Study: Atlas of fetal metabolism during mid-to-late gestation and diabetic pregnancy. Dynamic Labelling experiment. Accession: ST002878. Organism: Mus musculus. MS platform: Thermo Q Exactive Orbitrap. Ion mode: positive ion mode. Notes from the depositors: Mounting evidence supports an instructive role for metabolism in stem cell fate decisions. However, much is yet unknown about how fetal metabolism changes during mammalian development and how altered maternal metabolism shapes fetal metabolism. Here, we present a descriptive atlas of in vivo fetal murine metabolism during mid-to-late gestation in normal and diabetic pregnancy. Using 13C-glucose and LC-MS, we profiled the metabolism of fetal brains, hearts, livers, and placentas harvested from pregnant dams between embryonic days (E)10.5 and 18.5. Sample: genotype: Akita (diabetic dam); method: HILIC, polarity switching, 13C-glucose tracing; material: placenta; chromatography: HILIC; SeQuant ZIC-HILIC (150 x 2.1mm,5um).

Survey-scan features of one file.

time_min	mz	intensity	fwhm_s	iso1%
4.16	106.0496	3.0e4	29	-
4.16	246.1327	2.2e4	33	-
4.16	86.9089	1.6e4	55	-
4.16	119.0350	1.5e4	20	-
4.16	148.0964	1.2e4	23	-
4.16	139.0974	1.2e4	13	-
4.16	110.0349	1.2e4	13	-
4.16	288.1429	1.0e4	39	-
4.16	220.9490	9.8e3	16	-
4.22	189.0865	6.5e4	26	-
4.22	144.0653	5.8e4	20	-
4.22	94.0653	5.0e4	16	-
4.22	302.3041	3.4e4	20	-
4.22	120.0442	3.2e4	16	-
4.22	222.0132	3.0e4	16	-
4.22	268.1393	2.9e4	13	-
4.22	227.1130	2.8e4	29	-
4.22	212.1050	2.5e4	13	-
4.22	206.0392	2.4e4	16	-
4.22	174.0546	2.2e4	13	-
4.22	280.1381	1.7e4	16	-
4.22	163.0727	1.6e4	13	-
4.22	99.0442	1.5e4	10	-
4.22	314.1455	1.2e4	127	-
4.22	678.2873	1.2e4	16	96
4.22	143.0811	9.5e3	33	-
4.27	146.0595	7.4e4	16	-
4.27	300.2884	6.9e4	20	23
4.27	132.0963	6.1e4	20	-
4.27	132.1068	5.9e4	16	-
4.27	132.1059	5.1e4	20	-
4.27	196.0964	3.8e4	39	-
4.27	163.0861	3.3e4	20	-
4.27	231.0732	3.0e4	13	-
4.27	129.0655	2.9e4	20	-
4.27	176.0654	2.6e4	23	-
4.27	132.0948	2.0e4	16	-
4.27	132.1083	2.0e4	13	-
4.27	237.9869	1.9e4	13	-
4.27	277.0937	1.4e4	48	-
4.27	194.0475	1.4e4	16	-
4.27	370.2321	1.2e4	16	-
4.33	174.1120	4.1e4	16	-
4.33	213.1225	4.0e4	36	-
4.33	133.0985	3.7e4	20	-
4.33	217.0675	2.7e4	16	-
4.33	192.0393	2.5e4	20	-
4.33	244.1105	1.5e4	16	-
4.33	295.9979	9.1e3	33	-
4.38	421.1718	5.6e4	19	-
4.38	233.0413	3.3e4	16	-
4.38	84.0806	2.9e4	16	-
4.38	208.0129	2.7e4	16	-
4.38	182.0572	1.9e4	16	-
4.38	232.0397	1.6e4	16	-
4.44	139.0498	6.7e4	16	-
4.44	266.0527	4.8e4	13	-
4.44	157.0605	4.0e4	16	-
4.49	219.1692	5.0e4	16	-
4.54	102.0551	8.1e4	22	-
4.54	102.0907	5.9e4	12	-
4.54	347.2159	4.0e4	12	-
4.59	291.0689	8.3e4	15	-
4.69	269.0870	8.7e4	18	-
4.94	365.2266	8.0e4	14	-
4.99	217.1063	6.1e4	66	-
5.09	275.1591	8.2e4	22	-
5.09	239.1381	6.0e4	58	-
5.09	245.1851	5.9e4	19	-
5.09	204.0860	4.8e4	23	-
5.09	174.1120	3.9e4	16	-
5.09	383.2158	2.2e4	54	-
5.09	353.2056	1.8e4	38	-
5.14	144.9818	4.3e4	29	-
5.14	178.0857	3.9e4	16	-
5.14	365.2054	2.6e4	48	-
5.14	678.2879	2.2e4	13	-
5.14	141.1131	2.2e4	51	-
5.14	213.1226	2.0e4	19	-
5.14	84.9116	2.0e4	32	-
5.14	243.1079	1.8e4	16	-
5.14	209.0680	1.6e4	48	-
5.14	150.0263	1.6e4	38	-
5.14	74.0605	1.4e4	48	-
5.14	155.0422	1.2e4	16	-
5.14	74.0241	1.2e4	13	-
5.14	91.0586	9.2e3	16	-
5.14	110.0965	8.4e3	35	-
5.14	351.1298	7.3e3	32	-
5.19	171.0161	3.4e4	16	-
5.19	126.1022	2.5e4	16	-
5.19	125.0709	2.0e4	19	-
5.19	146.9800	1.7e4	29	-
5.19	273.1071	1.2e4	23	-
5.25	109.0762	4.7e4	16	-
5.25	233.0415	4.4e4	19	-
5.25	171.0893	3.0e4	16	-
5.25	244.0920	2.8e4	19	-
5.25	212.1049	2.1e4	42	-
5.25	193.9976	1.9e4	16	-
5.25	122.0961	1.9e4	35	-
5.25	245.1598	1.3e4	16	-
5.25	123.1167	1.0e4	48	-
5.25	376.2574	1.0e4	48	-
5.25	107.0855	8.8e3	42	-
5.25	179.1254	8.7e3	42	-
5.25	322.1853	8.7e3	16	-
5.25	167.1062	8.2e3	32	-
5.25	102.1279	7.1e3	48	-
5.30	194.0840	8.5e4	51	-
5.30	243.9797	7.5e4	32	-
5.30	234.0761	6.7e4	32	-
5.30	260.0520	4.8e4	29	-
5.30	204.1330	4.1e4	23	-
5.30	120.0807	3.6e4	19	-
5.30	198.9222	3.4e4	29	-
5.30	180.1013	3.3e4	29	-
5.30	262.1639	2.8e4	19	-
5.30	150.0580	2.8e4	23	-
5.30	125.1070	2.8e4	51	-
5.30	786.1604	2.7e4	23	-
5.30	192.1013	2.6e4	23	-
5.30	230.1378	2.5e4	26	-
5.30	220.1171	2.5e4	19	-
5.30	96.0810	2.4e4	13	-
5.30	176.8660	2.4e4	19	-
5.30	133.0315	2.0e4	13	-
5.30	114.0661	2.0e4	45	-
5.30	233.9897	1.7e4	16	-
5.30	400.2423	1.6e4	51	-
5.30	145.0490	1.5e4	23	-
5.30	112.1175	1.5e4	32	-
5.30	213.0935	1.3e4	48	-
5.30	129.0655	1.3e4	48	-
5.30	146.9251	1.3e4	32	-
5.30	130.1224	1.1e4	26	-
5.30	400.7660	1.1e4	26	-
5.30	146.0266	1.0e4	19	-
5.30	126.0548	1.0e4	32	-
5.30	290.2677	1.0e4	48	-
5.30	245.9775	1.0e4	26	-
5.30	168.0684	1.0e4	45	-
5.30	151.0961	1.0e4	45	-
5.30	183.0429	9.6e3	16	-
5.30	122.0598	9.5e3	32	-
5.30	232.1534	9.0e3	38	-
5.30	80.0499	8.9e3	42	-
5.30	299.9457	8.4e3	16	-
5.30	255.0901	8.0e3	38	-
5.30	245.0757	7.9e3	13	-
5.30	130.0495	7.9e3	32	-
5.30	382.7941	7.9e3	23	-
5.30	154.0857	7.7e3	23	-
5.30	117.1024	7.6e3	16	-
5.30	159.1123	7.0e3	29	-
5.36	354.7782	4.7e4	38	-
5.36	121.0310	4.0e4	26	-
5.36	126.0658	2.5e4	16	-
5.36	205.1000	2.2e4	35	-
5.36	200.8932	2.0e4	29	-
5.36	260.1958	1.5e4	23	-
5.36	232.0395	1.4e4	48	-
5.36	258.1075	1.2e4	13	-
5.36	560.7235	1.1e4	16	-
5.36	80.9542	1.1e4	26	-
5.36	258.1325	1.0e4	16	-
5.36	278.8285	1.0e4	26	-
5.36	284.8363	9.9e3	23	-
5.36	274.1384	9.9e3	13	-
5.36	492.6895	9.8e3	16	-
5.36	476.7417	9.7e3	13	-
5.36	128.1068	9.6e3	29	-
5.36	574.6341	9.3e3	23	-
5.36	132.0652	7.4e3	45	-
5.36	283.1642	7.1e3	48	-
5.36	94.0654	6.6e3	35	-
5.36	89.0712	5.4e3	29	-
5.41	146.1171	5.8e4	16	-
5.41	370.7523	4.7e4	23	-
5.41	300.8103	3.6e4	29	-
5.41	218.8653	2.1e4	29	-
5.41	414.7420	2.0e4	29	-
5.41	372.7502	1.7e4	19	-
5.41	452.6976	1.5e4	26	-
5.41	356.7767	1.4e4	26	-
5.41	576.6976	1.1e4	26	-
5.41	514.6975	1.0e4	26	-
5.41	144.1379	9.5e3	35	-
5.41	318.7820	7.2e3	26	-
5.41	230.1128	4.8e3	23	-
5.47	190.0120	7.9e4	19	-
5.47	121.0316	6.6e4	13	-
5.47	196.0962	6.1e4	22	-
5.47	316.7840	5.8e4	26	-
5.47	180.8710	5.7e4	32	-
5.47	276.1947	4.5e4	58	-
5.47	104.1071	4.0e4	45	-
5.47	234.8389	3.8e4	29	-
5.47	288.2017	3.8e4	19	-
5.47	276.8305	3.0e4	29	-
5.47	190.1068	2.3e4	38	-
5.47	273.0472	2.3e4	22	-
5.47	376.7860	2.1e4	20	-
5.47	200.1210	1.2e4	16	-
5.47	96.0891	1.2e4	51	-
5.47	279.0997	1.0e4	29	-
5.47	250.9343	9.9e3	13	-
5.47	195.1222	9.8e3	45	-
5.47	416.7397	8.5e3	23	-
5.47	158.0807	7.8e3	32	-
5.47	186.2211	7.7e3	42	-
5.47	164.8973	7.3e3	19	-
5.47	378.7838	6.0e3	19	-
5.47	121.9659	5.9e3	23	-
5.47	166.1070	5.6e3	20	-
5.52	84.0811	8.5e4	16	-
5.52	295.9474	5.7e4	13	-
5.52	290.1584	4.3e4	26	-
5.52	138.9190	3.8e4	35	-
5.52	112.1083	3.1e4	51	-
5.52	279.9736	2.8e4	13	-
5.52	198.1231	2.5e4	22	-
5.52	176.8819	2.4e4	26	-
5.52	388.7183	2.0e4	13	-
5.52	111.0554	1.6e4	51	-
5.52	390.7158	1.5e4	13	-
5.52	158.1648	1.4e4	51	-
5.52	94.9266	1.4e4	29	-
5.52	270.1184	1.3e4	16	-
5.52	94.9329	1.2e4	16	-
5.52	168.0650	1.0e4	32	-
5.52	134.1171	9.5e3	32	-
5.52	202.0704	9.4e3	13	-
5.52	154.1334	8.6e3	13	-
5.52	244.1105	7.9e3	16	-
5.52	350.1000	7.3e3	13	-
5.52	171.1375	7.1e3	38	-
5.52	236.0786	7.1e3	13	-
5.52	173.1168	6.9e3	29	-
5.52	108.0808	6.8e3	51	-
5.52	137.0958	5.9e3	26	-
5.57	166.0528	8.1e4	13	-
5.57	421.1716	3.7e4	54	-
5.57	242.0180	3.6e4	13	-
5.57	306.7729	3.4e4	32	-
5.57	121.0645	3.2e4	13	-
5.57	237.1427	2.9e4	22	-
5.57	278.0637	2.5e4	16	-
5.57	252.8044	2.0e4	13	-
5.57	170.8591	1.8e4	19	-
5.57	198.0883	1.8e4	32	-
5.57	290.7990	1.7e4	13	-
5.57	234.8330	1.6e4	35	-
5.57	152.8878	1.6e4	19	-
5.57	99.0555	1.6e4	51	-
5.57	109.0648	1.5e4	38	-
5.57	308.7707	1.4e4	13	-
5.57	146.1648	1.3e4	51	-
5.57	419.3135	1.3e4	51	-
5.57	149.0260	1.2e4	13	-
5.57	164.0913	1.1e4	16	-
5.57	137.0593	1.1e4	13	-
5.57	103.0543	9.5e3	13	-
5.57	169.0854	6.5e3	16	-
5.57	173.1361	5.0e3	38	-
5.63	189.1227	9.0e4	16	-
5.63	192.1224	7.8e4	25	-
5.63	117.0672	5.3e4	13	-
5.63	242.7938	5.0e4	19	-
5.63	240.1081	4.2e4	16	-
5.63	244.7912	3.8e4	19	-
5.63	168.8616	3.3e4	25	-
5.63	226.8199	2.2e4	16	-
5.63	126.0910	2.1e4	25	-
5.63	170.1169	1.8e4	45	-
5.63	228.8171	1.7e4	12	-
5.63	227.0785	1.5e4	13	-
5.63	247.1278	1.4e4	25	-
5.63	293.0620	1.4e4	13	-
5.63	262.0675	1.2e4	16	-
5.63	324.7389	1.2e4	19	-
5.63	326.7365	1.2e4	16	-
5.63	155.0810	1.0e4	19	-
5.63	240.1415	7.5e3	45	-
5.63	222.1116	7.2e3	22	-
5.63	172.9063	7.1e3	12	-
5.63	81.0703	6.9e3	41	-
5.68	90.0916	4.4e4	64	-
5.68	161.0915	3.5e4	12	-
5.68	212.9555	2.2e4	12	-
5.68	144.0651	2.1e4	22	-
5.68	215.1383	2.1e4	25	-
5.68	156.1015	1.2e4	28	-
5.68	393.2841	1.0e4	42	-
5.68	325.9788	7.1e3	19	-
5.68	218.1095	5.3e3	12	-
5.68	89.0793	4.8e3	35	-
5.73	284.0978	7.1e4	16	-
5.73	134.0809	4.2e4	16	-
5.73	98.9189	4.2e4	16	-
5.73	245.1058	2.1e4	19	-
5.73	190.8224	1.9e4	12	-
5.73	224.1121	1.9e4	25	-
5.73	327.1567	1.5e4	16	-
5.73	323.9820	1.4e4	16	-
5.73	106.0864	1.3e4	51	-
5.73	72.0723	1.2e4	13	-
5.73	115.9706	1.2e4	16	-
5.73	242.1571	9.2e3	48	-
5.78	116.0762	8.2e4	16	-
5.78	247.0567	7.5e4	16	-
5.78	71.0690	6.0e4	19	-
5.78	116.0775	5.5e4	16	-
5.78	191.9817	4.8e4	16	-
5.78	285.0124	4.1e4	13	-
5.78	322.9681	2.6e4	13	-
5.78	279.0921	2.5e4	51	-
5.78	245.1234	2.1e4	16	-
5.78	98.9844	1.6e4	13	-
5.78	113.0598	9.1e3	48	-
5.78	127.0864	8.8e3	42	-
5.78	258.1326	8.1e3	13	-
5.78	391.1611	7.9e3	42	-
5.78	84.0447	6.4e3	45	-
5.83	250.8068	4.4e4	13	-
5.83	128.0704	3.2e4	16	-
5.83	116.0785	3.1e4	19	-
5.83	116.0839	2.1e4	19	-
5.83	98.0602	1.6e4	19	-
5.83	187.1259	1.0e4	48	-
5.83	97.0650	8.8e3	38	-
5.83	111.0805	8.5e3	51	-
5.83	391.2822	7.7e3	45	-
5.83	329.0037	7.2e3	48	-
5.83	183.1009	7.0e3	45	-
5.89	276.1432	7.8e4	16	-
5.89	243.9795	7.6e4	19	-
5.89	98.9259	1.5e4	16	-
5.89	114.0552	1.3e4	25	-
5.89	314.1455	1.2e4	16	-
5.89	152.0469	1.2e4	51	-
5.89	121.1009	9.2e3	48	-
5.94	152.0703	8.8e4	16	-
5.94	172.1327	5.7e4	58	-
5.94	229.1540	5.5e4	10	-
5.94	138.9190	4.9e4	13	-
6.00	234.8390	7.9e4	22	-
6.00	372.7503	4.4e4	13	-
6.10	85.0248	6.9e4	13	-
6.19	140.9942	8.2e4	15	-
6.43	192.1222	8.3e4	13	-
6.43	221.0414	7.7e4	16	-
6.43	421.1719	5.6e4	38	-
6.43	316.1143	4.2e4	9	-
6.43	155.1062	3.6e4	38	-
6.43	241.1536	2.8e4	38	-
6.43	148.0962	2.8e4	13	-
6.49	234.9621	7.7e4	13	-
6.49	83.0607	4.5e4	41	-
6.49	205.1258	4.1e4	26	-
6.49	206.1291	3.4e4	26	-
6.49	338.3402	2.4e4	35	-
6.49	141.1131	2.2e4	35	-
6.49	383.2160	2.2e4	35	-
6.49	124.0869	2.0e4	16	-
6.49	120.1018	1.8e4	32	-
6.49	146.0808	1.8e4	16	-
6.54	314.7860	7.5e4	19	-
6.54	298.8123	6.7e4	23	-
6.54	231.9876	6.1e4	10	-
6.54	95.0606	5.7e4	41	-
6.54	112.0870	5.4e4	23	-
6.54	178.0583	4.5e4	13	-
6.54	111.0684	4.4e4	16	-
6.54	144.9818	4.1e4	35	-
6.54	111.0554	4.0e4	26	-
6.54	118.0807	3.5e4	10	-
6.54	180.8709	3.1e4	23	-
6.54	177.8783	3.0e4	19	-
6.54	216.0138	2.8e4	10	-
6.54	116.1069	2.7e4	32	-
6.54	82.0524	2.1e4	16	-
6.54	138.0658	2.1e4	16	-
6.54	199.1799	2.0e4	35	-
6.54	300.8105	2.0e4	16	-
6.54	188.1276	1.9e4	16	-
6.54	234.8390	1.9e4	13	-
6.54	200.8934	1.9e4	16	-
6.54	125.1072	1.8e4	32	-
6.54	276.8304	1.8e4	13	-
6.54	192.0495	1.8e4	16	-
6.54	370.7520	1.7e4	16	-
6.54	810.1274	1.4e4	16	-
6.54	196.0303	1.0e4	23	-
6.54	351.1299	7.8e3	26	-
6.54	137.0958	6.9e3	23	-
6.59	236.9763	7.1e4	13	-
6.59	216.8671	5.1e4	23	-
6.59	290.9057	4.7e4	13	-
6.59	309.1279	4.4e4	19	-
